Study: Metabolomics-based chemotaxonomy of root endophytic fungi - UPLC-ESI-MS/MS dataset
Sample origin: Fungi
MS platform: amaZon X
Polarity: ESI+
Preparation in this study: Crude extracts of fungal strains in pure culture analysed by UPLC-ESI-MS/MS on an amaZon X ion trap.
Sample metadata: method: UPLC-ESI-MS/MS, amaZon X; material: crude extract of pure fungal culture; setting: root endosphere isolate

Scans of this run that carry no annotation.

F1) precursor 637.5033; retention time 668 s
[[187.8878,44], [203.1163,42], [258.9527,92], [343.1154,52], [489.0536,51], [553.1559,72], [554.2552,47], [555.2644,65], [579.8967,36], [591.3702,36], [592.0040,39], [618.4483,73], [619.3908,100], [620.3641,46]]

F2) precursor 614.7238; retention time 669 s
[[356.0679,33], [399.2977,19], [415.0573,99], [422.1381,23], [485.0614,20], [487.1457,35], [500.2891,100], [501.2094,23], [502.2419,59], [512.0642,21], [530.9405,42], [595.3235,28], [595.9915,22], [597.4081,69]]

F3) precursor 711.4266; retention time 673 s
[[332.9735,13], [627.2979,12], [637.3678,8], [654.3878,7], [655.2916,100], [656.3227,31], [665.1677,8], [668.4239,7], [691.4854,15], [692.2159,7], [693.3969,18], [694.5248,12], [695.5413,7], [709.5690,12]]

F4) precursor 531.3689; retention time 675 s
[[228.9021,30], [338.9937,30], [344.2390,24], [411.1713,100], [412.1437,32], [451.0154,32], [451.2115,29], [454.0142,26], [484.9786,39], [501.1469,25], [511.2079,45], [512.2883,39], [513.3198,45], [515.2147,43]]

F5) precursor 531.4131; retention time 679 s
[[220.9905,26], [321.0865,29], [411.2033,27], [446.6796,27], [448.8877,33], [449.1673,54], [450.0801,45], [451.1089,40], [484.1432,24], [487.0849,35], [507.7093,26], [511.2101,100], [512.1768,45], [515.2778,73]]

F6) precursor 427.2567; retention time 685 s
[[257.1504,10], [267.0262,9], [285.0717,26], [293.0850,8], [297.0487,12], [300.9741,10], [311.0969,12], [339.1778,12], [363.0570,11], [381.1609,12], [382.1122,9], [391.1337,28], [409.1304,100], [409.9952,10]]

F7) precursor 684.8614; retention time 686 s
[[282.1653,4], [648.6463,11], [649.5898,5], [666.6750,100], [667.6564,46]]

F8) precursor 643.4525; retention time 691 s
[[359.0694,4], [443.1022,3], [454.9595,3], [529.3007,100], [530.3009,42], [531.3242,48], [532.3557,15], [557.3011,12], [558.3356,9], [559.2900,5], [623.4976,3], [624.4991,5], [625.4004,8], [626.5298,4]]

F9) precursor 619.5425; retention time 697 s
[[601.2545,100], [602.2345,49], [603.2411,11]]

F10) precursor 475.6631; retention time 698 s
[[308.9465,3], [310.9526,100], [311.9586,14], [312.9785,17], [337.1159,3], [392.1558,8], [392.9835,65], [393.9665,17], [457.0653,4]]

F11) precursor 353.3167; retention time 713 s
[[173.0217,37], [221.0840,11], [238.1468,19], [275.0838,14], [326.9904,26], [335.0430,100], [336.1477,18], [347.8333,7]]

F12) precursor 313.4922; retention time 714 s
[[109.0722,100], [110.0208,7], [111.1530,22], [123.0777,60], [135.1205,11], [137.0597,36], [139.0216,12], [178.9279,11], [186.9831,10], [221.0221,10], [239.0855,18], [257.1533,55], [257.8368,14], [285.8353,8]]

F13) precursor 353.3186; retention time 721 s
[[145.0844,17], [186.0840,28], [198.2091,48], [212.1449,15], [226.1416,49], [241.1450,14], [258.9907,23], [268.8255,100], [269.0457,20], [306.3655,18], [316.0219,45], [319.1470,27], [333.2076,11], [334.2076,24]]

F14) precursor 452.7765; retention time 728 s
[[172.0807,6], [184.1252,6], [185.1329,4], [310.2230,11], [312.2615,100], [313.2194,19]]

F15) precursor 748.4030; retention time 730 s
[[271.8048,16], [462.0076,19], [465.9754,12], [490.2448,11], [491.2480,14], [510.0733,100], [511.0694,33], [591.3817,12], [665.1384,12], [666.1270,15], [700.4409,16], [701.3028,10], [730.3270,17], [746.3090,31]]

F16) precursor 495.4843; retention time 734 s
[[226.9190,25], [228.9333,3], [329.0602,6], [329.9944,5], [369.0701,100], [370.0434,19], [412.0471,4], [479.1602,4]]

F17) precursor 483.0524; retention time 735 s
[[186.0842,25], [226.8421,23], [228.1760,33], [228.8612,42], [262.9471,23], [272.1054,28], [282.9965,16], [296.1038,26], [355.0629,100], [383.1975,20], [430.5217,13], [464.2205,25], [465.0065,27], [466.1771,34]]

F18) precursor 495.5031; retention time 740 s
[[171.0531,11], [226.8742,100], [227.0278,19], [227.8779,13], [228.8549,60], [284.9661,13], [329.8972,11], [369.0799,52], [371.1280,32], [411.0761,16], [412.0037,14], [470.9611,14], [485.4904,11], [492.4925,14]]

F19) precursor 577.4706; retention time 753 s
[[376.9084,25], [458.9150,21], [493.0238,22], [493.2577,22], [494.0515,21], [495.0811,100], [496.1514,20], [517.3033,21], [531.2213,21], [557.1041,22], [558.2352,31], [559.1378,52], [560.3573,43], [575.2625,30]]

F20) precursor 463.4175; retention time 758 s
[[180.9906,17], [228.9590,17], [253.1784,26], [270.9007,27], [304.9592,17], [355.0502,100], [356.9588,41], [371.2404,19], [380.7748,22], [392.3984,19], [402.9904,25], [418.2114,29], [443.1154,14], [444.1214,23]]

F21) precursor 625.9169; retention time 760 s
[[222.8758,11], [266.8788,14], [375.0572,10], [477.1155,100], [478.1049,38], [479.1011,36], [493.2607,12], [511.2145,14], [513.1744,11], [543.0332,35], [544.0377,14], [545.0283,22], [607.4617,10], [623.4014,10]]

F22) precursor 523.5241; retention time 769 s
[[365.1155,26], [366.1191,8], [381.1426,6], [403.1195,18], [404.0384,5], [463.1468,100], [464.1268,29]]

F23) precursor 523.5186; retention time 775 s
[[183.0824,12], [264.1237,10], [270.1713,28], [282.9889,19], [285.2406,13], [302.0220,23], [381.0734,16], [382.0529,11], [438.0529,14], [451.2483,17], [463.1298,100], [464.2321,20], [503.6789,19], [504.9624,10]]

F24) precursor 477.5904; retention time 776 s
[[194.9429,44], [212.8766,43], [214.9061,54], [226.9252,89], [231.7746,40], [240.9316,38], [268.1168,21], [342.0532,31], [369.0323,100], [392.9487,30], [415.9879,24], [417.0574,42], [432.1163,29], [445.8056,29]]

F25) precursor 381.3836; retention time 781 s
[[158.9281,49], [161.0848,32], [198.9958,37], [238.9602,38], [253.0522,63], [257.1158,51], [267.0213,36], [282.0218,46], [290.0218,53], [294.9909,48], [296.1464,36], [308.9596,54], [310.0837,41], [364.1858,100]]

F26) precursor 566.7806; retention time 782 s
[[341.1697,66], [342.1879,15], [359.0388,4], [386.1526,3], [387.1130,100], [388.0745,39], [415.0617,4], [507.1806,9], [509.1880,6]]

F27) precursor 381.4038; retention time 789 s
[[143.9590,80], [163.0371,100], [183.9279,63], [280.3328,22], [283.9597,67], [311.1140,27], [361.1454,27], [365.3651,44], [369.9275,21]]

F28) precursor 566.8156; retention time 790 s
[[283.1087,4], [341.1600,84], [342.2071,19], [343.1402,5], [359.1171,4], [360.0621,4], [387.0699,100], [388.0987,32], [415.0975,9], [489.1339,8], [507.0950,7], [508.1843,6], [546.2469,5], [547.4186,6]]

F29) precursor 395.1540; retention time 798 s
[[237.0244,9], [241.0690,11], [251.0532,37], [253.0995,13], [268.0407,29], [269.0729,46], [293.1005,43], [307.0988,27], [311.0565,100], [312.0508,23], [325.0911,23], [335.1245,11], [377.1759,100], [378.1342,24]]

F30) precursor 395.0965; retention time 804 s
[[227.0238,17], [251.0941,23], [252.0707,22], [267.1920,13], [268.7101,18], [268.9968,27], [292.9486,29], [294.0406,25], [297.0111,17], [311.0378,45], [311.2002,24], [325.1015,30], [377.1402,100], [378.2605,25]]

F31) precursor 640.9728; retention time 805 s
[[283.1185,100], [284.0925,17], [512.9707,9], [526.3202,14], [557.1444,15], [559.3890,13], [577.4729,10], [593.0491,9], [593.5536,13], [620.4540,11], [621.3749,17], [622.4747,16], [630.1470,8], [638.6357,10]]

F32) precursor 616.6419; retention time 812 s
[[260.0475,19], [286.8812,13], [309.1396,18], [319.1519,24], [320.0402,24], [331.0127,48], [360.1552,100], [361.1316,21], [415.0481,15], [449.2117,19], [487.2553,12], [535.0645,14], [598.5125,39], [599.5199,35]]

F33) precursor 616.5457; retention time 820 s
[[257.2405,31], [260.0840,58], [323.0222,27], [358.1546,30], [360.2725,41], [389.1469,23], [415.0059,100], [513.2733,25], [532.8058,24], [533.1635,28], [534.1663,44], [535.1705,47], [554.3936,23], [597.2159,31]]

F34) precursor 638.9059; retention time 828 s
[[189.1780,25], [260.0654,100], [263.7409,17], [283.1312,20], [323.0532,21], [490.1802,22], [527.3655,24], [553.0750,28], [553.5266,26], [554.1992,25], [557.1573,28], [563.0549,28], [591.0646,25], [636.4519,18]]

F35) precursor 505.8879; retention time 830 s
[[194.9307,10], [212.8681,16], [268.1761,100], [306.9305,9], [337.1472,8], [340.9683,8], [341.9421,17], [401.2718,8], [422.0391,8], [423.0221,13], [445.9375,17], [448.1475,13], [460.9112,8], [487.2635,8]]

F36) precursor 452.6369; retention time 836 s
[[172.1493,11], [184.0413,4], [310.2066,13], [312.2334,100], [313.2598,25], [368.8003,10], [385.8082,3], [425.3503,5], [434.2471,4]]

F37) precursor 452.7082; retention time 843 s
[[172.1066,6], [176.9067,3], [184.0745,3], [310.2999,12], [312.2405,100], [313.2033,18], [435.0426,10]]

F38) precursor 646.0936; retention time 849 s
[[292.8661,45], [321.2043,32], [363.1330,27], [463.1125,54], [475.1528,28], [540.1987,32], [546.7412,35], [564.1451,27], [587.3144,60], [606.3970,32], [611.3831,30], [626.4335,100], [628.4562,43], [643.4075,43]]

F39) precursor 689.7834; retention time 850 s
[[406.9460,100], [408.0015,56], [515.2148,62], [516.2168,57], [517.2947,72], [524.7094,50], [527.1587,50], [641.4888,80], [643.4377,69], [651.3247,51], [654.1783,50], [669.4846,62], [671.6425,47], [687.5778,91]]

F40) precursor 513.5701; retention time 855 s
[[227.0399,100], [255.0530,52], [329.2416,58], [332.9905,52], [368.0218,52], [374.2992,58], [390.3032,92], [443.2112,94], [466.1157,54], [469.3961,79], [483.0531,79], [494.2104,56], [495.0584,51], [497.2592,55]]

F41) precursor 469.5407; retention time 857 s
[[133.9904,18], [197.8653,16], [269.9417,40], [280.1780,34], [282.9930,100], [315.2095,29], [384.9595,93], [400.9593,27], [414.8968,18], [434.2401,24], [451.0911,61], [451.2493,41], [452.1194,69], [453.3655,53]]

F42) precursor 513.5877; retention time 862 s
[[227.0026,30], [227.9279,21], [244.9598,33], [265.8969,28], [311.0532,24], [327.0652,100], [395.0219,18], [400.1156,22], [422.1469,24], [428.0395,35], [428.8703,19], [497.2408,20], [511.5846,22], [511.9621,21]]

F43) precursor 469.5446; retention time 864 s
[[171.0842,45], [186.0217,52], [216.9595,34], [224.8340,45], [227.0938,44], [228.8977,36], [282.9435,49], [283.2683,69], [297.1154,47], [342.4000,65], [388.9058,100], [424.9279,69], [450.4826,33], [453.1152,34]]

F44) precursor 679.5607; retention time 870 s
[[323.1416,69], [340.1471,12], [379.1277,100], [380.1766,22], [413.0218,17], [561.4808,12], [566.2086,25], [595.2332,17], [595.4399,13], [597.9293,17], [619.4177,11], [641.2946,17], [661.3035,26], [677.4539,29]]

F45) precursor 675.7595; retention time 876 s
[[284.9948,10], [388.9240,59], [389.9913,14], [419.0095,53], [420.0866,15], [541.2365,100], [542.2733,22], [543.1898,5], [591.3190,8], [593.2721,6], [645.3467,5], [657.4249,38], [658.4017,15], [670.4180,6]]

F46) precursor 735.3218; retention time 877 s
[[385.1080,28], [386.1226,6], [501.2340,86], [502.2487,24], [503.2777,6], [517.2782,9], [518.5708,5], [519.2291,60], [520.2523,15], [533.2408,7], [652.5043,4], [653.3699,100], [653.9446,6], [654.2723,19]]

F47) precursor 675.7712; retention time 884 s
[[335.9362,29], [388.9808,43], [389.9399,32], [418.8844,60], [457.2101,29], [522.1157,32], [523.1469,26], [541.2484,100], [541.3737,28], [591.3291,35], [629.3953,27], [630.4603,29], [658.5049,46], [673.5455,92]]

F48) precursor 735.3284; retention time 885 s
[[398.0656,13], [479.0844,15], [501.1773,33], [502.1345,38], [518.1857,12], [520.0433,15], [521.2944,25], [615.4592,10], [653.4237,31], [653.8662,12], [654.3061,100], [655.3264,23], [732.7056,11], [733.7313,15]]

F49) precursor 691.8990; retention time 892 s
[[194.8338,16], [310.1151,18], [405.0606,24], [406.0345,61], [489.4597,22], [492.9904,21], [561.3030,22], [606.4594,27], [608.2717,27], [609.2117,27], [610.2715,21], [613.2404,39], [671.6156,100], [689.5688,56]]

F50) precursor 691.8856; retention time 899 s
[[408.1470,45], [435.0874,50], [492.1577,44], [517.3253,100], [535.0515,49], [551.2152,51], [572.3356,49], [607.4248,49], [609.4597,41], [618.2718,45], [625.0278,51], [632.9913,61], [672.6716,91], [673.4847,58]]

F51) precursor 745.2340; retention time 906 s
[[403.9339,5], [463.1573,12], [554.2719,5], [607.4166,10], [609.3497,7], [632.5247,6], [657.2834,6], [661.2263,5], [663.4121,100], [664.3953,65], [665.4510,6], [675.3997,19], [676.2593,8], [677.3595,6]]

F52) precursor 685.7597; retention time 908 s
[[250.1780,36], [372.1516,34], [387.0543,33], [401.1199,48], [428.2183,39], [429.1203,63], [557.2720,41], [597.3414,34], [604.1782,30], [611.1508,38], [615.3838,34], [616.5004,57], [617.6537,38], [683.4442,100]]

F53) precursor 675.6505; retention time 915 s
[[262.8341,35], [335.0729,32], [383.8345,23], [420.0782,49], [473.1336,24], [500.0845,24], [517.0885,21], [541.2206,75], [570.3048,22], [571.3345,31], [587.2637,48], [591.3627,24], [593.3354,100], [617.3371,30]]

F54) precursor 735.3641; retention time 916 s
[[236.0642,38], [456.2004,100], [457.1447,30], [474.2432,71], [478.2553,65], [479.1343,24], [480.1707,8], [491.0550,19], [491.3458,9], [496.3790,12], [514.1781,10], [653.2919,22], [654.3594,52], [654.6232,9]]

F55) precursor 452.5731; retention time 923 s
[[184.1083,5], [310.2262,16], [312.2553,100], [313.2951,20], [434.8276,4], [435.1650,4]]

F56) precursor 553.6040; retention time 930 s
[[254.9887,13], [271.0887,17], [298.0678,14], [313.0106,100], [313.8809,20], [327.0096,34], [340.9912,10], [425.0048,12], [466.9928,26], [469.0863,12], [470.8507,25], [483.7731,13], [484.0913,23], [502.2095,13]]

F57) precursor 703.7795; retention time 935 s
[[375.2377,13], [389.0111,100], [419.0073,72], [420.0134,21], [459.0399,16], [503.1619,13], [504.2199,13], [569.2925,90], [619.3298,22], [621.4113,14], [673.3506,24], [685.4667,47], [701.2070,13], [701.4189,15]]

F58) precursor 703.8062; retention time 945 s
[[250.0530,66], [286.8966,84], [313.0842,41], [336.9291,76], [475.0533,52], [497.3031,44], [529.0564,56], [569.3926,100], [574.2407,41], [605.5530,48], [615.6154,67], [633.6159,39], [642.5379,42], [701.4415,87]]

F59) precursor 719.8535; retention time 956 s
[[250.9280,100], [503.0855,41], [525.1781,52], [540.1910,42], [549.2139,66], [584.0848,89], [622.3668,53], [633.1808,33], [636.3066,33], [638.4319,31], [659.2103,37], [673.4282,52], [678.4281,38], [700.2763,32]]

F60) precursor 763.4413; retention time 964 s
[[480.2113,5], [482.2074,6], [482.3854,5], [500.2827,5], [561.1945,5], [680.6981,4], [681.4005,100], [682.3951,55], [683.4226,14]]

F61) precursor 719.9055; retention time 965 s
[[253.0218,90], [374.9907,77], [391.0531,51], [462.3224,42], [489.1235,51], [515.3033,57], [545.2544,100], [555.1721,57], [577.2717,44], [631.8340,43], [635.3676,92], [650.4595,77], [665.3035,52], [703.3967,78]]

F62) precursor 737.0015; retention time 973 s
[[236.0592,19], [276.1113,4], [456.2583,100], [457.2589,26], [474.2478,49], [475.2648,11], [480.2410,50], [481.2020,15], [498.2461,16], [538.4437,18], [539.3651,5], [556.4308,7], [557.4284,4], [574.4181,6]]

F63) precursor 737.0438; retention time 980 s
[[235.9942,25], [237.0154,5], [369.1327,7], [456.2134,100], [457.2007,32], [458.2097,5], [474.2718,51], [475.2640,11], [480.2177,56], [481.2760,16], [498.2112,16], [538.4412,9], [556.4134,3]]

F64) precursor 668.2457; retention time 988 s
[[586.3473,100], [587.3218,46], [588.3763,11]]

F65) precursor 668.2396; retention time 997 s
[[224.0530,15], [330.9284,20], [359.0530,14], [386.2728,24], [391.0464,14], [463.0588,32], [586.3772,62], [587.0562,13], [587.3099,100], [587.3567,17], [588.3107,22], [621.3971,18], [649.3834,61], [666.4598,13]]

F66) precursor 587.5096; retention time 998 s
[[189.0216,10], [334.9600,12], [372.1156,10], [393.0325,17], [402.0850,13], [471.1820,14], [474.1173,54], [475.1646,18], [503.0851,21], [505.3112,16], [519.0990,14], [530.2937,100], [531.2307,26], [568.2787,17]]

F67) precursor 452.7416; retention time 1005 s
[[172.1188,5], [184.0714,9], [185.1352,4], [238.9662,6], [244.1333,4], [310.2195,13], [311.2062,5], [312.2145,100], [313.1708,38], [314.1864,5], [368.7901,5], [389.2097,5]]

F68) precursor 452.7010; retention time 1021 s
[[172.1394,8], [194.1155,5], [239.0386,3], [300.1468,3], [310.3348,19], [311.1783,4], [312.2056,100], [312.7455,6], [313.1389,8], [368.7774,15], [369.7229,5], [398.9975,5]]

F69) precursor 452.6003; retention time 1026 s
[[184.0935,4], [212.1779,5], [222.8974,3], [238.9731,15], [310.0587,7], [310.3347,3], [312.2412,100], [313.2037,15], [368.7614,24], [369.7097,13], [424.2097,8], [435.0956,4]]

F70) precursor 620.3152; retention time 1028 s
[[455.9176,42], [457.1793,28], [458.0573,33], [464.6792,29], [536.0128,100], [536.3353,37], [536.9141,39], [537.1459,74], [537.4185,41], [538.0504,43], [538.4833,37], [538.9707,32], [559.0406,40], [603.3284,71]]

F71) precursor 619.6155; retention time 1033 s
[[308.9293,31], [362.0847,30], [388.7250,25], [454.0216,38], [499.1244,24], [535.5671,24], [535.9632,48], [536.4896,33], [537.0322,100], [537.2271,25], [576.9933,24], [600.4123,32], [603.2962,53], [603.8052,29]]

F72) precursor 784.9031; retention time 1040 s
[[499.8975,46], [503.2604,53], [504.1872,61], [520.2203,51], [522.1312,80], [633.1182,50], [639.3353,53], [700.5662,100], [701.6581,71], [717.8663,47], [763.7095,62], [774.2731,79], [778.5546,55], [780.3658,43]]

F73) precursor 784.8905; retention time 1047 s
[[481.1469,50], [484.0536,58], [502.2624,82], [520.2777,89], [593.6182,55], [599.5673,67], [699.5540,55], [700.5070,53], [701.5306,54], [702.5582,54], [718.4907,54], [738.9592,100], [746.6172,50], [748.5845,64]]

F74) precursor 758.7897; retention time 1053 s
[[455.2720,13], [478.9653,7], [496.1787,7], [507.1249,6], [575.8983,7], [576.3668,38], [577.5205,12], [593.0862,7], [600.3663,6], [682.8365,7], [738.4929,100], [738.6934,19], [739.5244,75], [740.5643,6]]

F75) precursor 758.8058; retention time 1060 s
[[304.0840,31], [508.0533,35], [576.3572,26], [577.6031,64], [600.0858,33], [657.4911,29], [675.9194,79], [709.2094,84], [713.6634,51], [716.9911,35], [737.0218,25], [738.0554,38], [738.4871,70], [739.5178,100]]

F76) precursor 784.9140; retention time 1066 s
[[444.6520,43], [511.1696,54], [512.0947,47], [518.2727,51], [527.1788,54], [625.8030,100], [667.2121,53], [700.5613,63], [750.5844,62], [755.2732,63], [757.9595,59], [766.3666,68], [767.4493,75], [778.1782,62]]

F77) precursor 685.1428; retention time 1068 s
[[398.3356,3], [426.2210,7], [598.9906,3], [631.4800,7], [647.2723,7], [648.3694,8], [648.5831,10], [649.6549,6], [666.6549,100], [667.6641,52], [668.6925,4]]

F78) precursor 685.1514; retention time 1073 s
[[282.2091,10], [283.1155,9], [457.2480,7], [601.7407,9], [603.6504,12], [617.8823,7], [630.3630,11], [631.7769,7], [648.4908,6], [658.2715,8], [662.0218,6], [666.5516,100], [666.7847,33], [667.6639,100]]

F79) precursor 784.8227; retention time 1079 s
[[496.9608,49], [500.1783,45], [505.0846,39], [511.1488,40], [511.3879,25], [547.9291,41], [640.1167,34], [685.4594,35], [701.0845,57], [701.8868,100], [718.2407,43], [720.5226,57], [725.4458,80], [757.0876,69]]

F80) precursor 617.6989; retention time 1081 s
[[533.6685,32], [535.6605,100], [536.4752,11], [536.7219,19], [553.3923,7], [555.5101,12], [555.8659,13], [556.2716,12], [557.3650,7], [557.8699,8], [558.4458,11], [565.7433,6], [573.5541,8], [601.4067,6]]

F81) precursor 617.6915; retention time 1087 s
[[379.6507,6], [533.6257,27], [535.3307,20], [535.6619,100], [536.6597,16], [555.2241,6], [556.3444,11], [556.6293,5], [556.9683,5], [557.1901,5], [557.9072,7], [558.3788,6], [558.6145,11], [559.5610,7]]

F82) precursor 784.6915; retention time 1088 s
[[500.3030,51], [518.1859,54], [538.5845,44], [552.5536,46], [571.0222,46], [623.4038,49], [639.5220,56], [702.6470,42], [711.3342,95], [712.9619,62], [719.7722,41], [733.3343,69], [737.9803,92], [756.3533,100]]

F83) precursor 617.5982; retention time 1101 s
[[334.8032,5], [343.6781,6], [533.6887,14], [534.2092,5], [534.5588,5], [535.6263,100], [536.6368,8], [551.4855,5], [553.6124,6], [554.4182,10], [557.0429,6], [559.1109,8], [571.6599,4], [572.0795,5]]

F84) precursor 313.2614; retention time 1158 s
[[109.0170,9], [116.9896,16], [125.0479,9], [137.0844,100], [237.0205,12], [239.0532,67], [240.0845,68], [246.9595,39], [296.9894,13]]
